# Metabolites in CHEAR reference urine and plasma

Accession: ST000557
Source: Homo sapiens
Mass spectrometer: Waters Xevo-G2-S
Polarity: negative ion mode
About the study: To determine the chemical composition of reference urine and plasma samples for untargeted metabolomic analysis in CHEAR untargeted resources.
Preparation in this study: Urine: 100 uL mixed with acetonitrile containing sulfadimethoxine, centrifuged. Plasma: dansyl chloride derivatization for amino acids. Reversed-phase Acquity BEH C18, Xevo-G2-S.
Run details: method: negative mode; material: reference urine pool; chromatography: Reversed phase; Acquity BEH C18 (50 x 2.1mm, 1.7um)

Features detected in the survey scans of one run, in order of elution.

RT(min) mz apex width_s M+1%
1.07 1031.053 9.0e3 17 -
1.07 490.996 9.0e3 13 -
1.07 248.998 8.4e3 13 -
1.07 743.042 8.1e3 11 -
1.07 474.992 8.0e3 14 -
1.07 941.048 8.0e3 26 -
1.07 206.991 7.8e3 12 -
1.07 943.037 7.8e3 9 -
1.07 340.984 7.2e3 12 -
1.07 518.992 7.2e3 13 -
1.07 867.024 6.7e3 12 -
1.07 647.005 6.5e3 9 -
1.07 985.044 5.9e3 21 -
1.07 563.026 5.7e3 11 -
1.07 447.020 4.8e3 9 -
1.08 827.033 1.3e4 22 -
1.08 453.002 1.2e4 18 -
1.08 473.002 1.1e4 13 -
1.08 595.013 1.1e4 7 -
1.08 737.030 1.0e4 21 -
1.08 314.986 9.5e3 12 -
1.08 597.006 9.3e3 26 -
1.08 569.013 9.0e3 11 -
1.08 468.999 8.9e3 6 -
1.08 499.008 8.8e3 16 -
1.08 723.033 8.8e3 9 -
1.08 430.999 8.5e3 16 -
1.08 705.015 8.4e3 20 -
1.08 583.036 8.2e3 9 -
1.08 410.988 8.2e3 5 -
1.08 779.022 8.0e3 13 -
1.08 379.007 8.0e3 8 -
1.08 603.012 7.8e3 12 -
1.08 247.002 7.7e3 7 -
1.08 555.022 7.5e3 10 -
1.08 1001.036 7.5e3 18 -
1.08 999.034 7.3e3 14 -
1.08 971.047 7.3e3 19 -
1.08 863.027 7.2e3 29 -
1.08 975.051 7.1e3 14 -
1.08 189.041 6.9e3 32 -
1.08 521.017 6.8e3 7 -
1.08 829.030 6.5e3 5 -
1.08 727.010 6.5e3 7 -
1.08 755.014 6.4e3 14 -
1.08 915.043 5.4e3 14 -
1.08 252.949 5.0e3 30 -
1.10 82.030 2.3e4 22 -
1.10 288.996 1.3e4 21 -
1.10 471.002 1.2e4 7 -
1.10 473.007 1.1e4 13 -
1.10 302.988 1.1e4 32 -
1.10 234.996 1.0e4 8 -
1.10 669.018 1.0e4 29 -
1.10 557.010 1.0e4 14 -
1.10 233.011 9.7e3 6 -
1.10 322.990 9.3e3 21 -
1.10 535.002 9.3e3 11 -
1.10 877.043 9.2e3 6 -
1.10 607.010 9.0e3 13 -
1.10 433.012 8.4e3 17 -
1.10 492.997 8.1e3 12 -
1.10 435.012 7.0e3 14 -
1.10 872.216 6.9e3 18 -
1.10 949.042 6.6e3 11 -
1.10 404.984 6.5e3 9 -
1.10 236.999 6.1e3 4 -
1.10 437.021 6.1e3 20 -
1.10 599.014 5.5e3 9 -
1.10 532.992 4.8e3 6 -
1.12 416.997 1.1e4 6 -
1.12 366.987 1.0e4 18 -
1.12 753.028 9.7e3 18 -
1.12 531.005 9.4e3 16 -
1.12 921.043 9.0e3 8 -
1.12 983.053 9.0e3 5 -
1.12 421.006 9.0e3 21 -
1.12 757.027 8.9e3 7 -
1.12 667.020 8.8e3 11 -
1.12 341.009 8.7e3 13 -
1.12 593.017 8.6e3 7 -
1.12 707.027 8.4e3 20 -
1.12 849.030 8.2e3 9 -
1.12 540.997 7.3e3 13 -
1.12 835.045 7.3e3 7 -
1.12 639.139 7.0e3 25 -
1.12 793.015 6.4e3 17 -
1.12 493.016 6.3e3 14 -
1.12 483.019 6.2e3 10 -
1.12 585.001 6.1e3 8 -
1.12 236.978 5.0e3 10 -
1.14 406.065 2.5e4 40 20
1.14 321.000 1.0e4 40 -
1.14 517.006 9.2e3 7 -
1.14 364.996 8.9e3 7 -
1.14 687.019 8.8e3 17 -
1.14 305.005 6.0e3 8 -
1.14 649.030 5.8e3 7 -
1.14 1047.058 5.5e3 7 -
1.15 423.010 1.1e4 19 -
1.15 513.011 1.0e4 5 -
1.15 717.031 9.6e3 13 -
1.15 807.029 9.4e3 22 -
1.15 651.022 8.1e3 7 -
1.15 621.019 7.8e3 10 -
1.15 323.014 7.5e3 7 -
1.15 997.044 7.0e3 6 -
1.15 951.040 6.7e3 14 -
1.15 829.048 6.4e3 12 -
1.15 851.028 5.7e3 20 -
1.15 1037.056 5.5e3 6 -
1.15 903.025 5.4e3 4 -
1.15 392.049 5.3e3 29 -
1.15 721.049 5.0e3 6 -
1.15 783.053 4.8e3 6 -
1.17 373.011 1.2e4 27 -
1.17 841.028 8.6e3 12 -
1.17 777.030 8.5e3 22 -
1.17 759.039 8.5e3 8 -
1.17 400.995 8.0e3 7 -
1.17 631.024 7.8e3 14 -
1.17 675.014 7.7e3 20 -
1.17 787.041 7.6e3 12 -
1.17 723.045 6.9e3 10 -
1.17 292.984 6.9e3 9 -
1.17 659.023 6.2e3 8 -
1.17 931.065 4.7e3 8 -
1.19 873.042 9.1e3 8 -
1.19 933.028 7.5e3 8 -
1.19 1049.062 6.7e3 9 -
1.19 775.048 6.6e3 7 -
1.20 359.001 1.2e4 9 -
1.20 789.026 1.1e4 16 -
1.20 455.013 1.1e4 20 -
1.20 715.028 9.1e3 12 -
1.20 779.025 8.5e3 16 -
1.20 697.030 7.3e3 10 -
1.20 799.034 7.1e3 11 -
1.20 495.019 7.0e3 19 -
1.20 589.017 6.8e3 11 -
1.20 351.011 5.5e3 14 -
1.20 1101.069 5.5e3 16 -
1.20 959.037 5.2e3 7 -
1.22 392.991 8.9e3 10 -
1.22 597.017 8.9e3 20 -
1.22 310.998 8.1e3 6 -
1.22 1015.040 7.4e3 10 -
1.22 955.038 7.3e3 9 -
1.22 665.007 6.5e3 7 -
1.22 703.039 6.0e3 18 -
1.22 699.036 6.0e3 19 -
1.22 745.010 5.7e3 10 -
1.22 725.015 5.4e3 6 -
1.22 791.013 4.9e3 8 -
1.24 410.995 9.7e3 8 -
1.24 354.985 9.2e3 25 -
1.24 879.034 8.5e3 9 -
1.24 541.004 7.6e3 8 -
1.24 254.985 7.5e3 11 -
1.24 623.017 7.2e3 5 -
1.24 739.010 7.0e3 8 -
1.24 1041.056 6.8e3 10 -
1.24 577.027 6.7e3 9 -
1.24 339.013 6.2e3 9 -
1.24 915.025 5.7e3 10 -
1.24 282.981 5.1e3 16 -
1.25 699.013 9.3e3 23 -
1.25 451.003 9.3e3 12 -
1.25 821.030 8.7e3 8 -
1.25 578.140 8.6e3 9 -
1.25 564.123 7.6e3 8 -
1.25 729.033 7.4e3 7 -
1.25 651.034 7.4e3 11 -
1.25 457.003 7.3e3 9 -
1.25 555.000 7.1e3 19 -
1.25 1009.051 7.0e3 5 -
1.25 923.035 6.6e3 7 -
1.25 663.012 6.5e3 9 -
1.25 935.049 6.2e3 9 -
1.25 340.982 5.4e3 6 -
1.25 613.010 5.3e3 11 -
1.25 769.053 5.2e3 14 -
1.25 202.017 4.8e3 17 -
1.25 519.031 4.7e3 10 -
1.25 869.064 4.6e3 7 -
1.28 368.990 1.3e4 20 -
1.28 505.010 1.1e4 34 -
1.28 341.008 1.1e4 8 -
1.28 420.999 9.3e3 5 -
1.28 467.010 8.2e3 10 -
1.28 993.062 7.6e3 17 -
1.28 759.018 7.4e3 7 -
1.28 819.029 7.0e3 12 -
1.28 442.998 6.5e3 7 -
1.28 1037.072 5.4e3 8 -
1.28 527.004 5.4e3 10 -
1.28 731.042 5.3e3 6 -
1.28 739.038 5.1e3 6 -
1.28 1021.030 4.7e3 10 -
1.28 479.006 4.7e3 9 -
1.29 258.999 1.3e4 31 -
1.29 289.001 1.2e4 7 -
1.29 749.030 9.1e3 12 -
1.29 615.011 8.3e3 16 -
1.29 691.031 8.3e3 14 -
1.29 909.048 8.2e3 6 -
1.29 595.021 7.6e3 13 -
1.29 891.023 6.5e3 14 -
1.29 551.001 5.9e3 14 -
1.29 367.007 5.8e3 7 -
1.29 575.003 5.7e3 13 -
1.29 911.063 5.3e3 13 -
1.29 518.997 4.8e3 8 -
1.31 483.011 7.8e3 7 -
1.31 747.026 7.8e3 7 -
1.31 827.029 7.4e3 11 -
1.31 757.045 6.8e3 18 -
1.31 364.992 6.0e3 7 -
1.31 651.004 5.8e3 7 -
1.31 625.006 5.2e3 6 -
1.31 428.988 4.4e3 7 -
1.31 507.019 4.2e3 11 -
1.31 567.021 4.2e3 6 -
1.33 348.996 9.2e3 9 -
1.33 403.000 8.4e3 10 -
1.33 304.984 8.2e3 7 -
1.33 755.036 7.8e3 5 -
1.33 206.991 6.6e3 6 -
1.33 482.997 6.5e3 7 -
1.33 723.018 5.8e3 9 -
1.33 797.019 5.5e3 8 -
1.33 446.994 5.3e3 10 -
1.33 869.018 5.2e3 6 -
1.33 1029.066 4.2e3 4 -
1.34 273.002 1.2e4 11 -
1.34 793.033 9.2e3 17 -
1.34 791.042 8.1e3 6 -
1.34 871.036 7.8e3 16 -
1.34 490.994 7.3e3 7 -
1.34 761.016 6.6e3 11 -
1.34 450.992 6.4e3 7 -
1.34 495.005 6.4e3 8 -
1.34 727.043 6.0e3 22 -
1.34 389.011 6.0e3 14 -
1.34 247.003 5.5e3 13 -
1.34 586.998 5.3e3 8 -
1.34 999.075 5.1e3 7 -
1.34 511.003 4.9e3 10 -
1.34 256.983 4.9e3 14 -
1.34 697.004 4.6e3 6 -
1.36 339.008 9.1e3 9 -
1.36 555.011 8.9e3 19 -
1.36 569.014 8.4e3 10 -
1.36 923.048 7.4e3 6 -
1.36 500.995 6.8e3 8 -
1.36 907.028 6.7e3 14 -
1.36 685.027 6.4e3 10 -
1.36 376.021 6.0e3 21 -
1.36 535.014 5.8e3 11 -
1.36 857.017 5.7e3 8 -
1.36 715.046 5.6e3 13 -
1.36 795.016 5.5e3 14 -
1.36 1043.071 5.4e3 9 -
1.36 362.990 5.2e3 10 -
1.36 1069.043 4.8e3 5 -
1.38 307.003 9.7e3 14 -
1.38 342.983 7.8e3 7 -
1.38 943.058 7.4e3 10 -
1.38 963.032 6.4e3 19 -
1.38 719.016 6.3e3 7 -
1.38 829.021 6.2e3 13 -
1.38 1093.059 6.2e3 10 -
1.38 813.039 6.0e3 19 -
1.38 1065.054 5.9e3 14 -
1.38 639.003 5.5e3 12 -
1.38 775.045 5.4e3 7 -
1.38 705.037 5.4e3 8 -
1.38 997.034 5.3e3 10 -
1.38 583.032 5.2e3 6 -
1.38 843.019 5.1e3 9 -
1.38 350.982 4.8e3 6 -
1.39 455.003 8.5e3 17 -
1.39 503.008 8.4e3 10 -
1.39 401.011 8.2e3 16 -
1.39 937.052 7.8e3 11 -
1.39 733.029 7.5e3 8 -
1.39 1011.046 7.2e3 9 -
1.39 529.016 6.7e3 5 -
1.39 967.036 6.0e3 9 -
1.39 460.990 5.6e3 10 -
1.39 861.050 5.5e3 10 -
1.39 1055.043 5.4e3 6 -
1.39 513.000 4.8e3 9 -
1.39 257.009 4.0e3 11 -
1.39 181.051 4.0e3 19 -
1.41 399.008 9.1e3 18 -
1.41 537.017 8.0e3 9 -
1.41 853.046 6.5e3 11 -
1.41 693.037 6.4e3 8 -
1.41 887.062 6.1e3 6 -
1.41 366.982 5.8e3 18 -
1.41 368.979 5.7e3 8 -
1.41 1005.034 4.8e3 7 -
1.43 150.056 8.6e3 18 -
1.43 929.046 8.5e3 14 -
1.43 489.001 7.1e3 5 -
1.43 1003.044 7.0e3 7 -
1.43 257.006 5.8e3 16 -
1.43 465.004 5.7e3 4 -
1.43 561.011 5.2e3 8 -
1.43 1155.063 5.2e3 7 -
1.44 194.046 1.9e4 22 -
1.44 278.986 8.5e3 7 -
1.44 961.047 7.6e3 12 -
1.44 483.974 7.6e3 6 -
1.44 837.032 7.6e3 13 -
1.44 991.047 6.7e3 10 -
1.44 957.038 6.4e3 18 -
1.44 1033.066 6.3e3 7 -
1.44 677.038 6.0e3 8 -
1.44 859.020 5.6e3 7 -
1.46 645.016 8.5e3 12 -
1.46 833.040 8.5e3 26 -
1.46 1085.051 6.0e3 9 -
1.48 769.044 5.9e3 8 -
1.48 477.019 5.1e3 11 -
1.50 891.040 9.1e3 36 -
1.50 755.038 6.8e3 8 -
1.50 543.002 6.7e3 12 -
1.50 1053.051 6.5e3 7 -
1.50 1013.058 4.9e3 7 -
1.51 653.021 7.8e3 26 -
1.51 1097.062 7.5e3 8 -
1.51 651.029 6.4e3 4 -
1.51 807.048 6.4e3 17 -
1.51 289.040 4.5e3 24 -
1.53 735.035 1.1e4 15 -
1.53 953.032 9.2e3 8 -
1.53 669.031 8.9e3 19 -
1.53 623.022 6.1e3 10 -
1.53 783.048 5.8e3 5 -
1.55 933.040 1.1e4 12 -
1.55 453.014 8.3e3 7 -
1.55 965.032 7.7e3 7 -
1.56 959.033 1.1e4 12 -
1.56 384.982 7.1e3 7 -
1.58 707.027 1.4e4 11 -
1.58 659.015 1.4e4 6 -
1.58 845.026 1.3e4 5 -
1.58 333.002 1.3e4 9 -
1.58 717.014 1.3e4 17 -
1.58 843.038 1.2e4 11 -
1.58 515.000 1.1e4 8 -
1.58 338.989 1.1e4 27 -
1.58 577.014 8.8e3 8 -
1.58 1007.041 8.7e3 12 -
1.60 417.005 2.0e4 4 -
1.60 134.061 1.8e4 9 -
1.60 405.017 1.8e4 9 -
1.60 651.009 1.7e4 22 -
1.60 519.021 1.5e4 12 -
1.60 346.997 1.5e4 13 -
1.60 507.007 1.5e4 7 -
1.60 278.987 1.5e4 17 -
1.60 376.987 1.4e4 24 -
1.60 627.039 1.2e4 6 -
1.60 316.985 1.2e4 19 -
1.60 317.007 1.2e4 11 -
1.60 386.984 1.2e4 6 -
1.60 811.016 1.1e4 7 -
1.60 392.984 1.0e4 9 -
1.60 145.061 1.0e4 8 -
1.60 468.080 9.9e3 11 -
1.60 489.012 9.8e3 8 -
1.60 513.027 9.7e3 9 -
1.60 267.011 9.3e3 4 -
1.60 436.995 9.3e3 7 -
1.60 713.041 8.7e3 6 -
1.60 1049.030 8.0e3 7 -
1.60 454.064 7.6e3 5 -
1.62 373.008 2.5e4 10 -
1.62 368.996 2.4e4 11 -
1.62 391.002 2.4e4 16 -
1.62 133.050 2.2e4 11 -
1.62 326.990 2.1e4 18 -
1.62 473.002 2.0e4 11 -
1.62 455.013 1.9e4 9 -
1.62 286.993 1.9e4 25 -
1.62 244.984 1.9e4 19 -
1.62 374.990 1.8e4 29 -
1.62 621.017 1.6e4 16 -
1.62 272.997 1.6e4 9 -
1.62 875.021 1.6e4 11 -
1.62 314.988 1.5e4 20 -
1.62 248.999 1.5e4 12 -
1.62 919.033 1.5e4 10 -
1.62 310.996 1.5e4 20 -
1.62 535.005 1.5e4 10 -
1.62 793.039 1.5e4 9 -
1.62 323.016 1.5e4 9 -
